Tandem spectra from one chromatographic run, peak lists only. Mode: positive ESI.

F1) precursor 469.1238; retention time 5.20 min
strong: [338.178]
weak: [202.033 265.101 295.134 308.142 309.151 323.155 325.091 326.098 327.071 337.169 339.182 340.077 342.094 343.102 357.108 359.156 360.105 370.150 371.120 372.131 387.153 389.129 391.069 402.139 403.146 404.155 406.057]

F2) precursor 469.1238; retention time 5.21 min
strong: [338.177]
weak: [160.112 202.031 295.135 309.150 323.154 325.092 327.069 337.169 339.181 340.079 342.094 343.101 359.097 359.158 360.104 370.149 371.120 372.130 375.115 386.144 387.152 389.131 402.140 403.144 404.155 406.057 469.124]

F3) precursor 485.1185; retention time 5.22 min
strong: [160.112 170.096 211.123 251.061 325.091 341.087 342.093 359.097 360.104 375.084 376.099 389.135 391.111 403.106 404.156 405.120 418.134 419.143 420.150 485.120]
weak: [146.097 172.112 174.091 295.135 361.113 374.082 386.144 388.097]

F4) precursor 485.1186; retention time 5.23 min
strong: [160.112 170.096 251.061 325.091 341.087 342.093 359.098 360.106 374.082 375.084 376.099 389.134 391.111 403.104 404.156 405.120 418.134 419.141 420.151]
weak: [146.096 171.103 174.092 211.123 295.136 361.111 377.104 388.099 485.122]

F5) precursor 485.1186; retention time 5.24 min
strong: [160.112 170.096 251.061 325.092 341.086 342.094 359.097 360.104 376.098 389.134 403.105 404.156 405.117 418.133 419.142 420.149 485.122]
weak: [146.096 172.112 174.091 211.123 234.058 295.135 361.113 374.081 375.091 385.137 391.112]

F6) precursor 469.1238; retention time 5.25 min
strong: [338.177]
weak: [202.032 265.100 295.135 309.151 323.154 325.091 326.095 339.181 342.094 343.102 359.098 359.158 360.105 370.153 371.119 372.130 375.114 386.144 387.153 389.129 391.069 402.139 403.144 404.155 406.056 407.061 469.126]

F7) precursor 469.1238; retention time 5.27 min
strong: [338.177]
weak: [265.101 295.135 307.135 308.142 309.151 323.154 324.159 325.092 326.097 331.065 339.181 340.079 342.095 343.101 359.095 359.157 360.105 370.150 371.121 372.131 375.116 386.145 387.154 389.130 402.141 404.155 406.057]

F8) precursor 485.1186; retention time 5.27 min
strong: [160.112 170.096 174.091 251.061 325.092 341.087 342.094 359.097 360.106 376.099 389.135 391.112 403.104 404.156 405.116 418.134 419.141 420.149 485.120]
weak: [146.096 171.104 211.124 234.058 361.112 374.083 375.090 377.104 388.100]

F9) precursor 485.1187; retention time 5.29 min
strong: [160.112 170.096 211.123 251.061 325.091 341.087 342.094 359.097 360.105 374.084 375.091 376.100 389.135 391.111 404.156 405.118 418.135 419.141 420.150 485.121]
weak: [146.096 171.104 174.091 295.134 361.111 377.104 403.109 403.148]

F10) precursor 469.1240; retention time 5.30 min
strong: [338.178]
weak: [265.101 309.152 323.155 325.091 326.096 337.169 339.181 340.077 342.094 343.102 344.107 359.097 359.158 360.104 370.149 371.121 372.131 375.116 386.145 387.153 389.130 391.069 402.140 403.145 404.155 406.056 469.125]

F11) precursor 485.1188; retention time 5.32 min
strong: [160.112 170.096 251.061 325.091 341.087 342.094 359.099 360.104 376.099 389.134 403.104 404.156 418.134 419.141 420.150 485.121]
weak: [171.104 174.091 211.123 234.059 295.136 361.112 374.081 375.090 375.117 388.098 391.112 405.117]

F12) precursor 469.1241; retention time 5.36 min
strong: [338.178 387.153]
weak: [202.032 295.136 309.151 323.154 325.091 326.098 339.180 340.079 342.095 343.102 359.098 359.157 360.104 370.151 371.121 372.130 375.116 386.144 389.131 391.070 402.139 403.143 404.156 405.160 406.057 469.125]

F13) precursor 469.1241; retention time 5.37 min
strong: [338.178 343.101]
weak: [202.032 265.101 295.135 309.150 323.154 325.092 326.096 327.070 339.182 340.080 342.094 344.108 359.098 359.156 360.105 370.148 371.121 372.130 386.146 387.153 389.133 402.140 403.145 404.155 406.058 469.127]

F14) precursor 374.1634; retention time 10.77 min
strong: [140.106 185.107 374.164]
weak: [84.056 126.103 186.111 249.069]

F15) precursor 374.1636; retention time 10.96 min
strong: [140.106 185.107 374.164]
weak: [84.056 126.103 186.111 205.019 249.069]

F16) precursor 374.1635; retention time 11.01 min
strong: [140.106 185.107 374.164]
weak: [84.056 112.075 126.103 186.111 249.069]

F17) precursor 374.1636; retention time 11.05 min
strong: [140.106 185.107 374.164]
weak: [84.056 112.074 126.103 141.109 170.084 186.111 205.019 249.069]

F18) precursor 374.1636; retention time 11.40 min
strong: [140.106 185.107 374.164]
weak: [84.056 126.103 170.084 186.111 249.069]

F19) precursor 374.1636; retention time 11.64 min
strong: [140.106 185.107 374.164]
weak: [84.056 126.103 144.081 186.111 249.069]

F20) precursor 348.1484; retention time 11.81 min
strong: [99.067 113.082 204.048 219.071 236.075]
weak: [57.045 83.061 85.077 114.091 157.088 170.097 171.091 171.104 172.111 174.014 174.091 186.115 203.095 218.064 220.074 221.050 235.065 237.078 251.084 290.095 348.149]

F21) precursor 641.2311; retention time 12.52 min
strong: [171.104 236.074 294.090]
weak: [160.075 170.097 174.014 174.091 203.094 204.048 218.063 219.071 234.058 237.077 295.093]

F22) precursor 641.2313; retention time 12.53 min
strong: [171.104 236.074 294.090]
weak: [160.076 170.096 172.108 174.014 174.091 203.094 204.048 218.063 219.071 234.058 237.077 295.094]

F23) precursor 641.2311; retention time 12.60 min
strong: [171.104 236.074 294.090]
weak: [160.076 170.096 172.107 174.014 174.091 203.094 204.048 218.063 219.071 234.059 237.077 295.093]

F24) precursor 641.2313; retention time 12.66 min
strong: [171.104 236.074 294.090]
weak: [160.076 170.096 174.013 174.091 203.094 204.048 218.063 219.071 234.059 237.077 295.093 348.149]

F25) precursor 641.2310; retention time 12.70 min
strong: [171.104 236.074 294.090]
weak: [160.075 170.096 174.014 174.091 203.094 204.048 218.064 219.071 234.058 237.076 295.093]

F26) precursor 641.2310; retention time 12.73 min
strong: [171.104 236.074 294.090]
weak: [160.075 170.096 172.108 174.014 174.091 203.094 204.048 218.063 219.071 234.058 237.076 295.093]

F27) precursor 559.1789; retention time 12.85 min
strong: [171.104 236.074 266.096 294.090]
weak: [160.075 170.096 174.091 203.094 234.057 237.076 295.092]

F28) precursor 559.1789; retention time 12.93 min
strong: [171.104 236.074 266.096 294.091]
weak: [156.081 160.076 170.097 174.091 203.094 234.058 237.077 295.093]

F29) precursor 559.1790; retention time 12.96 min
strong: [171.104 236.074 266.096 294.091]
weak: [160.075 170.096 172.107 174.092 203.094 234.058 237.077 295.092]

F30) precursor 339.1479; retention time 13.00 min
strong: [170.096 171.104 203.094 294.090]
weak: [72.024 79.013 153.102 153.115 160.075 171.062 174.090 234.057 236.073 295.094]

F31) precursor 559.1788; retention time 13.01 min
strong: [171.104 236.074 266.095 294.090]
weak: [160.075 170.096 174.091 203.094 234.058 237.076 295.093]

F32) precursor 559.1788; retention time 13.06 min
strong: [171.104 236.074 266.095 294.090]
weak: [160.075 170.096 172.107 174.091 203.094 234.057 237.077 295.093]

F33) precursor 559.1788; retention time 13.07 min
strong: [171.104 236.074 266.096 294.091]
weak: [170.096 174.091 203.094 234.058 237.077 295.093]

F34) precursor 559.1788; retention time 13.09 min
strong: [171.104 236.074 266.095 294.090]
weak: [160.075 170.097 174.091 203.094 234.058 237.076 295.093]

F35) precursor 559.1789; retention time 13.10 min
strong: [171.104 236.074 294.091]
weak: [160.075 170.096 172.108 174.091 203.094 234.058 237.077 266.095 295.092]

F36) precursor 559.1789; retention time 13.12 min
strong: [171.104 236.074 266.095 294.090]
weak: [160.076 170.096 174.091 203.094 234.057 237.075 295.093]

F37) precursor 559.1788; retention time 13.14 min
strong: [171.104 203.094 236.074 266.096 294.091]
weak: [160.076 170.096 174.092 175.099 234.057 237.076 295.094]

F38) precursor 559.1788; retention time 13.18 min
strong: [171.104 236.074 266.095 294.091]
weak: [160.076 170.096 174.092 203.094 234.058 237.077 294.059 295.094]

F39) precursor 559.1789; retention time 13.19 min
strong: [171.104 236.074 266.095 294.090]
weak: [160.076 170.096 174.091 175.099 203.094 234.057 237.077 295.092]

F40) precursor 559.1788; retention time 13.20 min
strong: [171.104 236.074 266.095 294.091]
weak: [160.075 170.096 174.091 203.093 234.057 237.076 295.093]

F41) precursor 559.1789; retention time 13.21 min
strong: [171.104 236.074 266.095 294.090]
weak: [160.076 170.096 174.091 203.077 203.094 234.058 237.077 295.093]

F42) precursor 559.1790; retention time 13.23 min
strong: [171.104 236.074 266.096 294.091]
weak: [160.075 170.096 174.092 203.094 234.058 237.077 295.094]

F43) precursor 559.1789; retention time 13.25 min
strong: [171.104 236.074 294.090]
weak: [160.076 170.097 174.091 175.099 203.094 234.058 237.077 266.095 267.098 295.092]

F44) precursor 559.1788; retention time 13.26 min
strong: [171.104 236.074 266.096 294.091]
weak: [160.075 170.096 174.091 203.094 234.058 237.076 295.093]

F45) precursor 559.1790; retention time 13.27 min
strong: [171.104 236.074 266.096 294.091]
weak: [160.076 170.097 172.108 174.091 203.094 234.058 237.077 294.124 295.093]

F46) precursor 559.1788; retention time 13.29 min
strong: [171.104 236.074 266.095 294.090]
weak: [160.076 170.096 174.091 203.094 234.058 237.077 295.093]

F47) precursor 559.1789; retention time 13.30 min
strong: [171.104 236.074 266.095 294.091]
weak: [160.075 170.096 172.107 174.091 203.094 234.058 237.077 295.092]

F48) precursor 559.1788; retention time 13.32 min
strong: [171.104 203.094 236.074 266.095 294.090]
weak: [160.076 170.096 174.091 234.058 237.077 295.094]

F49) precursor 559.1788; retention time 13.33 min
strong: [171.104 236.074 294.090]
weak: [132.081 160.076 170.096 174.091 203.094 234.058 237.077 266.095 295.093]

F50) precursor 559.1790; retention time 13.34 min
strong: [171.104 236.074 266.096 294.090]
weak: [160.075 170.096 174.091 203.094 234.059 237.076 267.096 295.092]

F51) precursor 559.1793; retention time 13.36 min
strong: [171.104 236.074 266.096 294.090]
weak: [160.075 170.096 172.107 174.091 203.094 234.058 237.076 295.093]

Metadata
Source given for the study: environmental samples
Study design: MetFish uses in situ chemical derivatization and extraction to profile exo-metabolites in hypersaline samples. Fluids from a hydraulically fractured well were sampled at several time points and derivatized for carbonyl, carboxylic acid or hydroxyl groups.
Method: carbonyl derivatization
Study: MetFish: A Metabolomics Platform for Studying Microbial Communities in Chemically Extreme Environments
